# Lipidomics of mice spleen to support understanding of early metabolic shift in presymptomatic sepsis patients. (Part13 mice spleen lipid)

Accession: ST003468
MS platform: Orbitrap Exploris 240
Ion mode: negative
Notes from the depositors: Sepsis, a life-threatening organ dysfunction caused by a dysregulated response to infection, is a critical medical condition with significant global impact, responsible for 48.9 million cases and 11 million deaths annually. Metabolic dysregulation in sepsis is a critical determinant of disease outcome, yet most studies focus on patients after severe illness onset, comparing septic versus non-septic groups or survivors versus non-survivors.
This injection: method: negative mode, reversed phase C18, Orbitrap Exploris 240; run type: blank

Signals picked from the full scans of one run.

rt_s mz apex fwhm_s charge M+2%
4 227.495 1.4e5 3 - -
32 221.842 7.2e5 4 - -
32 255.822 3.7e5 3 - -
32 257.819 3.6e5 3 - -
32 223.840 1.5e5 3 - -
32 390.870 1.0e5 3 - -
32 492.109 9.6e4 2 - -
32 273.827 9.1e4 2 - -
32 305.936 8.8e4 6 - -
32 275.824 8.8e4 2 - -
32 263.853 5.8e4 3 - -
33 228.846 6.5e5 2 - -
33 230.843 4.7e5 3 - -
33 244.895 4.3e5 2 - -
33 242.852 3.8e5 2 - -
33 252.927 2.1e5 2 - -
33 231.932 1.3e5 4 - -
33 362.875 1.2e5 3 - -
33 219.950 1.1e5 4 - -
33 344.865 5.5e4 4 - -
34 222.856 2.1e5 3 - -
34 224.856 2.1e5 3 - -
34 298.943 1.8e6 3 1 5
34 306.919 1.7e5 4 - -
34 374.906 1.2e5 3 - -
34 333.938 6.8e4 3 - -
34 368.889 5.9e4 8 - -
35 248.960 1.2e6 3 1 -
35 316.948 1.1e6 3 - -
35 452.923 7.5e5 3 - -
35 588.897 7.5e5 3 - -
35 384.935 6.8e5 3 - -
35 520.910 6.8e5 3 - -
35 378.918 4.9e5 6 1 -
35 582.881 4.6e5 3 1 -
35 514.893 4.4e5 4 1 -
35 656.885 4.4e5 3 - -
35 650.868 3.6e5 3 - -
35 446.906 3.3e5 4 1 -
35 718.855 3.0e5 3 - -
35 724.872 2.8e5 3 - -
35 792.859 1.8e5 3 - -
35 786.842 1.8e5 3 - -
35 578.869 1.5e5 3 - -
35 510.881 1.4e5 3 - -
35 854.829 1.4e5 3 - -
35 238.932 1.3e5 3 - -
35 442.894 1.1e5 3 - -
35 714.843 8.2e4 3 - -
35 640.839 8.1e4 3 - -
35 604.872 7.5e4 3 - -
35 326.903 6.7e4 7 - -
35 265.951 6.5e4 3 - -
35 848.813 6.4e4 4 - -
35 666.842 6.1e4 4 - -
35 402.884 5.9e4 5 - -
35 708.827 5.7e4 4 - -
35 844.801 5.7e4 3 - -
35 572.852 5.6e4 4 - -
35 371.901 5.6e4 7 - -
36 394.891 1.5e5 4 - -
36 362.941 1.3e5 5 - -
36 284.968 9.9e4 3 - -
36 780.825 7.8e4 4 - -
36 598.854 7.5e4 4 - -
36 279.011 6.7e4 3 - -
36 254.917 6.2e4 5 - -
36 530.866 5.5e4 5 - -
36 310.931 3.1e5 7 - -
36 576.863 1.7e5 8 - -
36 644.851 1.4e5 5 1 86
36 226.966 1.3e5 6 - -
36 712.838 1.2e5 5 - -
36 397.889 1.1e5 5 - -
36 329.902 6.3e4 3 - -
37 242.943 4.5e5 9 1 -
37 282.989 1.7e5 3 - -
37 225.008 1.0e5 3 - -
37 294.954 9.9e4 5 1 -
37 358.987 6.5e4 3 - -
37 660.824 5.5e4 4 - -
38 508.876 1.8e5 6 - -
38 210.884 5.6e4 17 - -
39 311.002 1.2e5 3 - -
39 329.927 9.9e4 3 - -
39 706.821 6.9e4 6 - -
39 387.000 6.7e4 4 - -
39 242.176 6.4e4 4 - -
39 201.113 5.9e4 3 - -
40 281.010 3.8e5 3 - -
40 357.007 2.4e5 3 1 13
40 299.935 1.4e5 3 - -
40 375.932 1.1e5 3 - -
40 309.963 7.0e4 3 - -
40 289.906 6.6e4 4 - -
40 323.885 6.5e4 28 - -
40 365.903 6.1e4 3 - -
40 301.931 5.7e4 3 - -
40 215.129 6.1e4 3 - -
42 413.975 1.1e5 3 1 -
42 236.759 7.6e4 27 - -
42 229.144 5.6e4 4 - -
42 479.943 5.6e4 4 - -
43 385.021 2.9e5 4 1 -
43 403.946 2.5e5 4 1 40
43 297.047 1.6e5 5 1 -
43 449.951 5.8e4 5 - -
43 373.045 5.6e4 4 - -
44 230.766 1.8e5 23 - -
44 431.026 1.2e5 5 - -
44 234.761 2.1e5 23 - -
45 355.028 2.8e6 3 1 10
45 373.953 1.9e6 3 1 40
45 383.982 9.8e5 3 1 12
45 363.924 6.1e5 3 1 72
45 232.764 2.7e5 120 - -
45 255.770 1.1e5 25 - -
45 423.935 1.1e5 3 1 41
45 371.957 1.0e5 4 - -
45 243.160 8.7e4 3 - -
45 257.768 8.1e4 9 - -
45 381.986 8.0e4 2 - -
45 377.947 8.0e4 3 - -
45 433.964 6.9e4 4 - -
45 253.773 6.5e4 37 - -
45 328.956 6.3e4 3 - -
45 327.034 5.8e4 3 - -
47 265.148 1.3e5 5 - -
47 423.133 8.3e4 3 - -
47 381.149 6.5e4 3 - -
48 293.176 2.3e6 3 1 3
48 236.105 5.9e5 3 1 -
48 221.155 3.2e5 3 1 -
48 418.041 3.1e5 3 1 67
48 409.144 2.2e5 3 1 -
48 428.069 1.4e5 3 - -
48 438.098 9.5e4 3 - -
48 361.163 7.8e4 3 - -
48 361.090 7.1e4 3 - -
48 487.993 1.6e5 5 1 25
48 505.045 8.5e4 3 - -
48 208.977 6.7e4 31 - -
49 401.034 2.5e5 4 1 -
49 459.040 2.3e5 5 1 25
49 477.964 2.0e5 5 1 60
49 371.066 7.5e4 4 1 -
49 409.930 5.9e4 3 - -
49 311.223 5.5e4 4 - -
51 461.000 9.2e4 4 1 -
51 309.174 7.0e4 4 - -
52 254.957 9.6e4 144 - -
53 429.047 2.2e6 3 1 14
53 447.972 1.8e6 3 1 46
53 458.001 9.7e5 3 1 12
53 437.943 6.3e5 3 1 80
53 441.937 1.2e5 3 - -
53 451.966 1.0e5 3 - -
53 445.977 9.0e4 4 - -
53 470.978 7.6e4 3 1 -
53 497.954 6.0e4 4 - -
53 525.988 5.5e4 3 - -
53 418.894 6.3e4 42 - -
55 502.859 1.6e5 150 - -
55 700.804 6.7e4 40 - -
57 310.870 7.7e4 108 - -
59 533.059 1.4e5 7 1 28
59 233.155 2.3e5 5 1 -
59 551.983 1.3e5 7 1 61
59 562.012 1.3e5 5 1 30
60 210.950 7.5e5 164 - -
60 632.817 7.1e4 111 - -
61 429.047 4.3e5 4 1 -
61 437.943 1.8e5 3 - -
61 439.940 1.4e5 3 - -
62 564.829 5.6e4 58 - -
63 434.872 1.8e5 140 - -
63 321.904 1.2e5 162 - -
63 271.007 6.5e4 94 - -
64 532.019 6.5e5 4 1 21
64 252.997 9.2e4 207 - -
64 378.858 6.4e4 53 - -
64 547.073 6.0e4 3 - -
64 421.841 5.6e4 28 - -
65 503.066 1.8e6 4 1 23
65 521.991 1.4e6 4 1 51
65 511.962 7.7e5 4 1 80
65 515.956 1.7e5 4 1 -
65 519.995 1.0e5 3 1 -
65 489.014 8.8e4 4 1 -
65 534.968 7.4e4 4 - -
65 507.938 7.0e4 3 - -
65 544.997 6.9e4 3 - -
65 571.973 6.2e4 3 - -
65 571.054 5.9e4 3 - -
65 304.914 8.9e5 751 1 -
70 322.887 6.2e4 78 - -
71 250.145 5.8e4 4 - -
73 607.077 1.1e5 5 1 25
73 626.002 9.5e4 5 1 76
73 636.030 7.2e4 4 1 39
75 369.207 7.1e4 3 - -
83 204.974 1.9e5 164 - -
84 206.973 2.9e6 185 1 -
84 256.955 6.5e5 179 - -
84 341.049 3.2e5 510 1 -
84 299.002 2.2e5 587 - -
84 563.033 1.2e5 4 1 20
84 581.958 1.1e5 3 - -
85 573.390 1.7e6 5 1 6
85 641.377 1.1e5 5 - -
85 586.820 6.1e4 157 - -
85 577.085 1.6e6 4 1 28
85 596.009 1.0e6 4 1 63
85 585.981 7.1e5 4 1 86
85 606.038 3.9e5 5 1 31
85 589.975 2.6e5 5 1 -
85 572.384 1.3e5 4 - -
85 320.886 1.1e5 150 - -
85 623.954 9.0e4 4 1 44
85 608.987 7.6e4 4 1 55
85 621.957 6.6e4 5 - -
85 703.347 6.4e4 5 - -
85 594.014 6.4e4 4 - -
85 771.334 6.4e4 4 - -
86 645.073 6.8e4 3 - -
86 645.991 5.6e4 3 - -
89 485.338 4.0e5 4 1 -
92 203.978 5.9e4 114 - -
93 221.025 3.1e5 423 - -
95 681.295 1.3e5 4 1 -
95 698.286 5.7e4 4 - -
97 223.839 1.1e5 749 - -
99 219.175 2.6e5 5 1 -
107 518.832 5.8e4 91 - -
108 473.073 7.4e4 4 - -
121 651.103 1.0e6 5 1 39
121 659.999 6.5e5 5 1 84
121 670.028 5.5e5 5 1 63
121 663.994 2.4e5 5 1 15
121 680.057 1.9e5 5 1 36
121 695.976 7.2e4 5 1 -
121 683.006 5.8e4 4 1 71
121 697.973 1.1e5 4 1 49
130 454.134 2.5e5 4 1 66
130 490.111 2.5e5 4 1 110
139 228.960 1.1e5 146 - -
143 607.060 8.3e4 7 - -
163 339.916 7.0e4 108 - -
171 352.854 1.7e5 3 - -
171 212.911 1.4e5 3 - -
171 225.799 1.2e5 3 - -
171 227.894 9.2e4 60 - -
171 227.796 7.6e4 3 - -
171 283.856 7.6e4 79 - -
171 482.811 7.1e4 7 - -
175 754.075 1.4e5 5 1 30
176 725.122 7.9e5 5 1 44
176 734.018 5.4e5 5 1 100
176 744.047 4.1e5 5 1 72
176 771.992 1.1e5 5 1 50
176 757.024 6.2e4 5 1 58
177 769.994 7.2e4 5 1 -
178 310.858 6.2e4 126 - -
182 482.166 8.0e4 5 - -
183 416.074 4.3e5 5 1 99
183 420.068 1.3e5 5 1 18
183 384.161 9.3e4 5 1 -
183 426.103 7.6e4 5 - -
189 493.242 3.0e5 223 1 -
189 503.140 6.8e4 50 - -
190 518.142 4.5e5 4 1 88
190 482.166 3.8e5 4 1 68
190 522.136 1.3e5 4 1 -
190 492.194 5.8e4 3 - -
190 541.149 5.8e4 3 - -
203 689.973 1.6e5 5 1 101
203 700.002 1.0e5 5 1 72
204 681.078 2.2e5 5 1 34
204 693.969 6.3e4 6 1 -
225 203.074 8.6e4 6 - -
225 833.042 7.7e4 4 1 -
226 810.034 8.3e5 4 1 47
226 808.037 7.5e5 4 1 -
226 799.141 6.8e5 4 1 51
226 818.065 4.5e5 4 1 79
226 729.177 1.7e5 5 1 42
226 828.094 1.4e5 3 1 50
226 846.011 1.2e5 4 1 60
226 844.014 9.6e4 4 1 -
226 832.043 6.9e4 3 - -
226 203.082 6.6e4 6 - -
226 831.044 6.6e4 5 - -
226 314.079 5.7e4 20 - -
242 219.892 1.9e5 705 - -
242 412.192 7.2e4 5 1 -
243 444.105 4.8e5 5 1 86
243 448.099 1.3e5 5 1 -
243 383.189 5.9e4 5 - -
244 454.134 7.7e4 5 1 86
262 352.853 2.8e5 3 - -
262 763.992 2.0e5 9 1 84
262 774.021 1.7e5 4 1 76
262 755.096 1.4e5 8 1 -
262 205.988 1.2e5 3 - -
262 361.889 9.5e4 5 - -
262 212.911 7.5e4 8 - -
262 262.858 5.7e4 3 - -
262 755.962 5.6e4 7 1 95
265 757.095 7.0e4 8 - -
271 564.344 6.8e4 3 1 -
286 225.798 8.0e4 4 - -
287 882.055 4.7e5 5 1 -
287 873.159 4.0e5 5 1 58
287 365.884 1.2e5 760 - -
287 902.114 8.9e4 5 1 68
287 905.061 6.5e4 5 1 97
287 884.053 5.7e5 5 1 49
287 892.084 2.8e5 5 1 101
287 920.030 9.6e4 5 1 66
287 212.911 8.0e4 5 - -
287 918.032 7.7e4 5 1 -
288 803.196 1.5e5 7 1 67
302 498.848 5.8e4 11 - -
344 841.009 7.1e4 10 - -
345 838.011 1.1e5 9 - -
346 829.116 7.3e4 10 1 72
347 839.011 7.6e4 10 - -
348 840.009 1.1e5 11 - -
360 227.490 9.6e4 3 - -
360 227.497 8.0e4 5 - -
367 828.562 1.6e5 7 1 -
371 992.052 5.9e4 6 - -
371 524.849 5.6e4 70 - -
371 958.072 4.0e5 7 1 51
371 956.074 3.3e5 7 1 -
371 968.101 2.2e5 6 1 37
371 877.215 1.4e5 7 1 67
372 947.178 2.3e5 7 1 82
372 966.102 1.8e5 7 1 -
372 994.049 8.8e4 6 1 72
382 753.541 7.0e4 8 1 -
393 230.843 9.1e4 103 - -
393 285.853 5.6e4 21 - -
395 818.066 6.3e4 20 - -
396 259.816 1.1e5 207 - -
396 808.533 9.0e4 7 - -
397 219.845 7.5e5 764 - -
397 594.123 6.1e4 23 - -
398 740.546 1.0e6 7 1 13
398 739.540 7.7e4 6 - -
398 597.240 7.3e4 7 1 79
398 265.850 7.0e4 74 - -
398 578.236 6.1e4 7 - -
398 607.269 6.0e4 7 1 83
398 553.233 7.0e5 7 1 96
398 255.822 2.3e5 761 - -
398 557.226 2.1e5 7 1 -
398 563.261 1.5e5 7 1 65
398 576.239 8.7e4 7 - -
398 252.927 6.6e4 40 - -
400 372.901 1.9e5 764 - -
409 257.819 2.3e5 755 - -
410 201.802 1.2e5 394 - -
410 220.814 1.2e5 109 - -
412 225.798 6.3e4 9 - -
413 217.850 6.1e4 79 - -
418 341.913 8.7e4 80 - -
422 550.798 6.0e4 7 - -
423 782.637 8.0e5 9 1 13
423 850.625 8.4e4 9 1 -
430 619.787 6.8e4 17 - -
432 212.911 6.8e4 5 - -
454 305.936 1.2e5 367 - -
457 212.911 6.7e4 3 - -
472 212.911 9.4e4 3 - -
472 557.816 6.3e4 70 - -
482 352.853 1.9e5 3 - -
482 212.911 1.4e5 4 - -
482 225.799 1.1e5 3 - -
482 205.988 8.5e4 6 - -
482 227.796 6.1e4 5 - -
484 289.938 5.8e4 9 - -
485 1021.196 1.6e5 9 1 82
485 1032.091 2.5e5 10 1 66
485 1030.093 2.1e5 9 1 -
485 1040.122 1.0e5 11 - -
485 1043.119 9.7e4 9 - -
485 951.234 9.4e4 9 1 -
486 1041.122 1.2e5 12 - -
487 1068.069 5.7e4 9 1 65
487 303.939 2.0e5 367 - -
487 1042.120 1.3e5 10 - -
487 1044.119 6.2e4 12 - -
490 308.908 1.2e5 607 - -
491 788.578 5.5e4 10 - -
493 231.871 8.0e4 27 - -
493 865.591 3.3e5 9 - -
493 995.548 1.1e5 10 1 -
493 607.328 8.6e4 24 1 -
493 351.941 5.9e4 175 - -
